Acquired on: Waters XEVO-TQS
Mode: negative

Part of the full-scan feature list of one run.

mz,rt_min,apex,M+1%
118.689,8.87,1.9e6,-
173.236,8.87,1.8e6,-
172.468,8.92,2.0e6,-
312.542,8.92,1.4e6,-
305.948,8.92,1.1e6,-
256.078,8.92,1.1e6,-
292.312,8.92,1.1e6,-
140.521,8.92,9.5e5,-
392.433,8.92,9.4e5,-
295.001,8.96,1.9e6,-
136.616,8.96,1.3e6,-
196.540,9.00,1.2e6,-
196.924,9.05,2.0e6,-
164.529,9.05,1.5e6,-
208.768,9.05,1.4e6,-
136.808,9.05,1.0e6,-
301.211,9.05,9.5e5,-
214.338,9.09,1.9e6,-
203.262,9.09,1.6e6,-
301.787,9.09,1.4e6,-
125.476,9.09,1.4e6,-
195.068,9.09,1.3e6,-
305.372,9.14,1.7e6,-
268.818,9.14,1.4e6,-
232.519,9.14,1.3e6,-
305.436,9.14,1.2e6,-
204.287,9.18,1.1e6,-
232.967,9.22,1.9e6,-
295.193,9.22,7.9e5,-
294.297,9.27,2.1e6,-
164.978,9.27,1.8e6,-
450.750,9.27,1.5e6,-
154.478,9.27,1.1e6,-
205.247,9.31,2.0e6,-
95.320,9.31,2.0e6,-
265.041,9.31,1.3e6,-
208.064,9.36,1.4e6,-
303.900,9.40,1.6e6,-
77.073,9.44,2.1e6,-
77.137,9.44,2.0e6,-
207.616,9.44,1.9e6,-
264.849,9.44,1.5e6,-
77.265,9.44,1.4e6,-
76.817,9.44,1.3e6,-
296.410,9.49,1.0e6,-
119.265,9.53,2.0e6,-
118.689,9.53,1.9e6,-
216.707,9.53,1.5e6,-
124.195,9.57,1.7e6,-
141.289,9.57,9.8e5,-
146.859,9.57,9.7e5,-
76.881,9.62,1.8e6,-
118.625,9.62,1.4e6,-
293.017,9.66,1.3e6,-
94.424,9.66,1.3e6,-
224.005,9.71,1.8e6,-
76.561,9.71,1.8e6,-
339.749,9.71,1.8e6,-
399.027,9.71,1.7e6,-
398.771,9.75,1.2e6,-
293.145,9.75,1.1e6,-
340.773,9.84,1.4e6,-
281.365,9.88,1.5e6,-
140.649,9.88,1.2e6,-
280.981,9.93,2.0e6,-
118.817,9.97,2.0e6,-
326.946,9.97,2.0e6,-
266.769,9.97,1.2e6,-
213.057,10.01,2.1e6,-
119.201,10.01,1.9e6,-
214.402,10.01,1.9e6,-
280.661,10.01,1.0e6,-
264.977,10.06,2.1e6,-
179.895,10.06,2.0e6,-
265.233,10.06,1.5e6,-
340.517,10.10,2.1e6,-
265.105,10.10,2.0e6,-
180.215,10.10,1.7e6,-
178.422,10.10,1.4e6,-
147.115,10.10,1.2e6,-
420.791,10.15,1.8e6,-
267.154,10.15,1.3e6,-
268.882,10.23,2.1e6,-
180.279,10.23,1.9e6,-
284.758,10.23,1.8e6,-
227.078,10.28,2.1e6,-
76.625,10.28,2.0e6,-
341.093,10.28,1.9e6,-
179.511,10.28,1.9e6,-
205.375,10.28,1.8e6,-
340.901,10.28,1.3e6,-
269.458,10.28,1.3e6,-
420.983,10.32,1.9e6,-
479.747,10.32,1.3e6,-
214.530,10.37,1.9e6,-
240.970,10.37,1.7e6,-
452.094,10.37,1.3e6,-
154.926,10.37,1.3e6,-
58.442,10.45,1.7e6,-
125.476,10.50,2.1e6,-
